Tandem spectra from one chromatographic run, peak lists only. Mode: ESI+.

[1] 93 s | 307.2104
strong (>30%): 121.014 137.009 153.002
medium (5-30%): 91.057 119.005 122.993 123.010 138.004 139.008 148.936 152.082 153.029 154.006 155.019 162.056 171.013 172.016 176.123 194.905 205.101 223.019 241.033

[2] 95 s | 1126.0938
strong (>30%): 188.069 205.096
medium (5-30%): 140.069 146.057 147.069 159.094 170.053 189.075 206.100 403.198 921.997 923.015
weak (<5%): 191.072 207.105

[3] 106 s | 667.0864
strong (>30%): 622.026 623.028
medium (5-30%): 149.021 273.025 299.192 326.050 336.864 356.858 367.047 384.807 398.822 404.800 413.251 415.971 461.133 472.571 477.037 515.857 527.896 559.012 560.051 626.472

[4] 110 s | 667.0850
strong (>30%): 622.030
medium (5-30%): 126.052 176.828 216.855 222.061 310.948 313.192 365.947 369.408 383.256 398.815 433.120 441.852 526.691 529.254 533.327 568.253 620.867 621.887 623.026 623.178 623.411

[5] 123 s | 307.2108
strong (>30%): 121.013 137.007 153.004 156.019
medium (5-30%): 118.997 120.954 122.991 125.980 135.029 139.025 142.071 143.999 152.053 155.018 159.064 166.066 171.014 178.033 215.020 246.121 273.124 307.212

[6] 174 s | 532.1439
strong (>30%): 112.050
medium (5-30%): 127.052 136.061 148.059 152.055 171.079 229.110 233.151 250.988 274.851 286.151 297.163 311.250 323.063 348.889 354.171 365.149 368.183 386.462 403.149 509.322 527.248

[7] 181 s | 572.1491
strong (>30%): 152.056
medium (5-30%): 112.050 126.068 135.030 136.064 153.059 171.077 186.123 195.113 203.113 207.076 226.119 231.098 232.094 285.153 291.115 311.176 344.186 355.174 367.104 428.717 460.216

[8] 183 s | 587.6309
strong (>30%): 112.051 136.059 152.056 216.087
medium (5-30%): 94.042 126.068 127.047 137.069 155.080 161.059 185.102 189.084 196.964 232.079 267.151 273.071 305.053 332.076 410.688 484.241 486.856 492.075

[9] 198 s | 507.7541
strong (>30%): 116.072 195.087 286.138 365.162 383.192
medium (5-30%): 112.059 168.068 171.073 173.091 178.059 179.064 196.088 275.168 275.752 287.141 366.190 381.220 404.000 436.218 440.209 441.209 450.219

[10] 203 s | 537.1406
strong (>30%): 205.018 223.027 241.039 371.079
medium (5-30%): 153.057 205.064 206.016 206.070 224.037 225.034 229.113 259.048 259.115 260.057 312.124 333.182 356.104 359.070 372.072 386.986 410.974 421.115

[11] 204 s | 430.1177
strong (>30%): 205.017 223.025 241.038
medium (5-30%): 102.064 125.079 136.059 140.057 144.088 152.066 161.025 161.081 164.986 171.074 197.010 197.092 206.019 224.027 227.039 248.105 264.053 267.135 268.169

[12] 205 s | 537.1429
strong (>30%): 205.015 223.026 241.037 371.078
medium (5-30%): 206.017 209.013 224.029 233.073 241.104 242.037 259.050 355.102 372.083 389.085
weak (<5%): 116.074 157.097 260.053 264.025 356.105 390.096 391.117 502.263

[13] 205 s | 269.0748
strong (>30%): 107.050 121.066 186.044 205.015 223.028 241.037
medium (5-30%): 103.057 107.070 136.010 149.057 161.025 163.151 177.045 179.138 187.042 195.052 215.057 224.031 225.063 242.037 247.053 259.044

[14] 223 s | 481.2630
strong (>30%): 481.261
medium (5-30%): 121.063 126.065 130.088 132.109 136.074 139.092 159.075 160.098 166.084 170.058 183.116 215.140 216.007 244.144 246.105 256.094 259.106 283.025 318.121 417.188 457.214

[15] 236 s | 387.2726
strong (>30%): 205.129
medium (5-30%): 106.089 120.082 125.065 135.975 138.954 152.040 167.041 177.085 178.118 185.129 197.095 198.084 206.130 216.878 226.084 231.043 248.074 267.044 297.204 330.155 371.662

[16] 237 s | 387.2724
strong (>30%): 205.129 206.131
medium (5-30%): 120.083 144.078 160.048 178.119 179.121 184.159 203.062 218.145 224.920 240.095 244.120 285.109
weak (<5%): 156.137 214.129 258.099 262.113 280.239 287.059 317.102 324.222

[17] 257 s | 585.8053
strong (>30%): 300.153
medium (5-30%): 120.083 124.080 141.066 147.079 175.109 201.124 203.100 207.103 211.145 262.119 263.164 277.166 286.144 301.160 302.073 339.230 406.215 410.696 436.224 448.853 510.287

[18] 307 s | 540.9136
strong (>30%): 352.947 354.945 379.032 381.029 540.914
medium (5-30%): 153.000 200.954 202.950 210.068 353.949 355.948 380.033 382.033 538.913

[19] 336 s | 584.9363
strong (>30%): 168.993 354.964 356.959
medium (5-30%): 105.035 133.063 169.997 170.993 184.067 209.074 270.057 279.198 341.377 355.968 357.971 358.798 378.998 428.264 453.138 477.284 540.909 542.902 543.006

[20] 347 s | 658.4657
strong (>30%): 244.264
medium (5-30%): 155.102 164.918 187.146 232.112 245.264 281.167 284.133 323.166 328.268 329.198 414.265 437.193 438.184 468.181 474.257 478.027 521.171 531.285 556.167 562.386 566.609

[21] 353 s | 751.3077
strong (>30%): 437.193 438.197
medium (5-30%): 117.091 171.026 184.070 287.146 335.218 337.114 337.236 398.318 437.096 437.260 439.206 448.364 462.132 466.982 481.095 492.231 506.195 524.789 617.888 708.044

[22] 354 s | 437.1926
strong (>30%): 437.192
medium (5-30%): 129.101 196.995 207.138 211.993 213.097 215.017 225.081 230.083 233.107 241.174 243.142 278.063 297.931 301.159 303.120 318.307 361.276 370.314 374.145 385.126 397.085

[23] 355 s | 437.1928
strong (>30%): 437.191
medium (5-30%): 129.047 169.046 187.119 191.143 195.005 195.991 207.829 214.985 223.099 232.008 254.011 268.996 299.157 300.803 303.113 309.152 329.147 363.164 390.340 421.278 427.860

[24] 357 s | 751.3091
strong (>30%): 437.194 438.197
medium (5-30%): 337.110 338.104 339.372 341.359 348.187 439.195 455.184 478.144
weak (<5%): 301.117 335.216 338.196 340.374 375.215 377.096 377.204 429.428 491.062 638.178 701.026 711.306

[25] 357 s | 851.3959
strong (>30%): 437.191 438.197
medium (5-30%): 132.104 189.025 272.168 303.131 439.199 511.104 754.359 807.992 808.999
weak (<5%): 115.037 213.031 226.129 281.135 286.113 336.262 435.020 440.208 460.160 547.085 711.158

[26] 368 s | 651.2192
strong (>30%): 337.104
medium (5-30%): 135.084 187.143 220.210 233.196 334.180 335.223 337.166 338.104 338.180 339.102 355.155 363.259 387.180 387.255 413.270 437.193 479.049 481.000 492.288 525.258 533.464

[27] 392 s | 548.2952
strong (>30%): 207.997 339.287
medium (5-30%): 65.044 95.092 120.967 139.115 161.995 184.073 189.139 209.001 265.253 291.186 304.226 339.968 340.289 341.311 363.287 387.321 459.250 461.256 499.148 546.290

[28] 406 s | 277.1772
strong (>30%): 149.024
medium (5-30%): 91.051 95.088 111.104 121.029 121.076 133.065 145.100 147.117 150.027 150.090 153.950 157.081 161.101 167.046 169.970 178.072 179.118 203.104 212.012 219.141 251.120

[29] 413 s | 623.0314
strong (>30%): 365.133 367.139 540.009 558.014 623.033
medium (5-30%): 144.078 225.128 265.985 283.016 322.237 324.253 328.192 337.221 340.225 343.228 353.239 357.064 366.142 425.856 557.146 559.025 567.531

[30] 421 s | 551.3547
strong (>30%): 551.355
medium (5-30%): 115.958 149.098 160.005 177.092 179.209 184.074 220.160 240.200 245.061 257.087 273.090 280.129 291.240 317.208 331.213 355.252 368.328 384.260 413.249 446.925 504.335

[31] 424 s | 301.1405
strong (>30%): 136.932 154.941 192.956
medium (5-30%): 109.102 118.924 150.054 161.962 162.945 167.064 172.951 184.925 189.167 190.959 193.964 199.073 210.966 211.973 228.980 229.125 239.150 247.138 283.024

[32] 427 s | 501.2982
strong (>30%): 133.085 291.230 359.206 461.262 485.349
medium (5-30%): 121.065 145.999 165.089 177.109 178.112 209.117 221.142 247.208 258.281 271.151 315.178 335.259 360.207 443.253 462.271 486.346 491.723

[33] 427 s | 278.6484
strong (>30%): 149.023
medium (5-30%): 118.920 121.029 150.028 154.942 192.952
weak (<5%): 169.964

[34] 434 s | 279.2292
strong (>30%): 149.024
medium (5-30%): 91.080 97.064 98.976 104.110 105.080 107.090 122.031 123.048 132.999 135.045 135.123 136.930 150.028 160.088 164.964 179.108 182.087 204.887 228.969 254.071 262.154

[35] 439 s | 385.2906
strong (>30%): 385.291
medium (5-30%): 97.990 107.049 131.089 142.944 145.020 159.116 174.079 176.955 182.055 195.080 201.086 260.913 268.041 292.310 313.201 314.156 321.189 324.293 324.318 335.198 366.749

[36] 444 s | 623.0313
strong (>30%): 321.237 623.029
medium (5-30%): 104.106 133.058 150.095 199.132 270.988 275.263 297.235 339.297 345.241 350.938 357.237 367.328 413.981 429.708 451.480 457.119 475.989 540.006 558.022 620.440

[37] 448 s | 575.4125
strong (>30%): 321.240 575.414
medium (5-30%): 115.078 214.135 227.200 247.207 251.091 266.144 279.155 289.137 291.169 305.256 322.270 336.739 345.244 361.692 375.161 384.202 384.248 389.178 445.225 469.408

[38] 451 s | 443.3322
strong (>30%): 443.335
medium (5-30%): 109.101 112.995 144.068 174.055 184.075 185.149 186.149 187.143 233.157 264.260 284.163 338.302 351.221 359.239 367.362 368.328 373.227 377.216 382.240 383.178 410.192

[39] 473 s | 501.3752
strong (>30%): 501.375
medium (5-30%): 97.099 113.141 161.128 197.087 213.112 225.090 254.282 255.282 268.979 279.221 306.915 324.980 340.217 346.968 353.271 356.189 379.273 405.211 485.326 499.392 499.423

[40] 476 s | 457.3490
strong (>30%): 457.350
medium (5-30%): 117.076 130.065 142.949 143.027 146.058 147.124 156.079 159.113 168.080 171.137 173.042 189.034 201.024 208.129 221.194 313.202 317.194 340.234 420.330 438.336 439.351

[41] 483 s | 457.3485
strong (>30%): 457.348
medium (5-30%): 98.986 110.071 115.037 118.970 130.162 131.089 138.904 139.050 155.010 156.089 162.945 173.023 185.151 199.132 204.063 241.115 300.313 326.315 341.296 342.314 393.212

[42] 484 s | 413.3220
strong (>30%): 413.324
medium (5-30%): 97.103 109.103 121.104 123.077 125.003 140.149 153.057 158.065 164.015 184.075 185.161 201.157 213.088 227.125 231.085 301.142 315.366 323.241 327.226 337.202 373.311

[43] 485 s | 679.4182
strong (>30%): 679.419
medium (5-30%): 184.075 206.098 242.175 269.172 291.232 335.150 335.256 337.203 340.224 343.197 355.244 374.295 389.229 399.298 401.153 404.187 421.265 430.298 506.358 608.357 638.554

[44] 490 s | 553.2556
strong (>30%): 553.257
medium (5-30%): 107.086 118.078 119.086 120.087 135.085 166.063 184.074 193.141 212.236 228.196 290.142 337.203 409.362 410.372 551.426
weak (<5%): 121.095 149.096 264.273 305.246 361.284 515.188

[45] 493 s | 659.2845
strong (>30%): 323.184 659.287
medium (5-30%): 125.083 126.070 144.061 150.134 163.113 184.177 206.055 256.820 263.243 267.122 308.261 318.182 335.218 415.177 421.255 433.182 471.234 482.151 528.299 656.364

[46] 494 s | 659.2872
strong (>30%): 659.287
medium (5-30%): 128.082 140.066 243.123 249.915 258.296 267.123 323.184 323.245 324.185 335.222 343.113 347.240 347.283 376.313 379.253 410.277 415.174 515.368 583.245 638.484 639.383

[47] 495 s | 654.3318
strong (>30%): 581.240 582.244 637.308 638.304
medium (5-30%): 125.089 147.122 198.137 259.169 280.845 292.167 306.167 323.181 337.031 353.246 393.090 394.079 525.175 526.181 583.244 609.471 637.402 639.311

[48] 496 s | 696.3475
strong (>30%): 581.242 637.302 638.315 659.292
medium (5-30%): 111.058 120.083 133.065 146.087 184.068 195.021 203.061 208.985 299.195 304.909 335.223 381.257 382.252 500.259 557.132 582.255 659.398 660.282

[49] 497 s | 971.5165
strong (>30%): 335.220 659.285
medium (5-30%): 204.082 206.050 331.228 333.274 334.271 335.157 336.223 337.224 339.244 339.278 353.231 395.367 396.870 471.179 584.247 637.302 638.311 654.359 659.449 660.280

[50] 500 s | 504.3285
strong (>30%): 236.124 504.327
medium (5-30%): 138.069 149.091 181.131 190.122 227.173 234.110 237.129 254.138 270.321 277.218 330.162 390.186 392.209 444.308 445.306 446.307 446.362 455.187 464.296 469.325

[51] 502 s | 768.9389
strong (>30%): 204.085 366.137
medium (5-30%): 126.053 168.068 169.065 184.072 186.074 310.271 351.142 367.144 401.840 403.364 456.342 511.382 512.198 513.215 520.503 521.524 538.501 538.531 637.419 645.783

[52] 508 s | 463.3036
strong (>30%): 351.182 463.301
medium (5-30%): 98.106 139.113 142.057 149.098 152.128 153.167 195.069 208.175 239.064 266.163 294.316 301.211 333.165 336.907 343.223 351.254 353.188 446.459 449.328 461.326

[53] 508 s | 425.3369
strong (>30%): 148.110 167.105 176.105 194.118 209.119 222.110
medium (5-30%): 96.082 121.100 125.098 133.047 139.111 149.096 153.059 166.119 168.108 177.111 187.168 204.100 237.111 240.123 313.207 331.215

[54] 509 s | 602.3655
strong (>30%): 602.364
medium (5-30%): 137.136 140.070 188.085 196.036 209.192 217.109 246.150 256.135 274.146 284.256 286.306 292.157 348.213 349.258 366.144 387.305 416.241 490.253 542.349 543.345 543.506

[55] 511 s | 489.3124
strong (>30%): 489.312
medium (5-30%): 123.116 147.119 151.147 164.117 167.177 175.116 184.071 203.103 210.075 214.114 225.105 230.089 231.049 233.075 268.119 325.135 367.370 443.314 445.330 461.243 487.291

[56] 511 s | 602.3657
strong (>30%): 292.153 602.367
medium (5-30%): 104.996 140.070 178.131 188.115 223.152 228.137 244.150 246.145 274.144 293.168 334.361 341.318 349.100 409.270 431.224 459.358 460.355 486.287 490.247 542.348

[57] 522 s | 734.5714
strong (>30%): 184.072 381.298
medium (5-30%): 104.109 185.075 347.305 375.284 377.306 378.292 378.796 476.380 591.508 734.566
weak (<5%): 215.195 239.249 256.265 261.077 265.279 322.216 380.315 435.306 450.787 451.332

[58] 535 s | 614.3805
strong (>30%): 126.056 186.075 204.086 520.508
medium (5-30%): 98.055 138.052 144.064 168.065 179.079 188.107 205.090 207.130 215.081 217.103 255.216 264.270 302.149 370.757 502.500 503.501 521.520 549.343

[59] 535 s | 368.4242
strong (>30%): 368.424
medium (5-30%): 95.049 95.083 123.083 123.114 127.132 145.096 146.070 151.083 153.005 153.128 155.129 184.072 185.080 190.158 234.220 241.128 243.167 304.229 324.330 326.380 363.338

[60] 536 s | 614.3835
strong (>30%): 186.075 204.086 205.089 264.268 502.501 520.506 521.507
medium (5-30%): 132.070 138.056 144.064 145.046 168.068 170.105 286.307 302.144 383.150 490.502 522.508 540.539 543.080 554.387 611.544

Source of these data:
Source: Homo sapiens
Mass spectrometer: maXis
Material: cystic fibrosis sputum
Clinical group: cystic fibrosis
Treatment: culture in medium at set pH
Dose: pH 5
Study: WinCF pH Experiment Dec 2015
Tags: Cystic Fibrosis
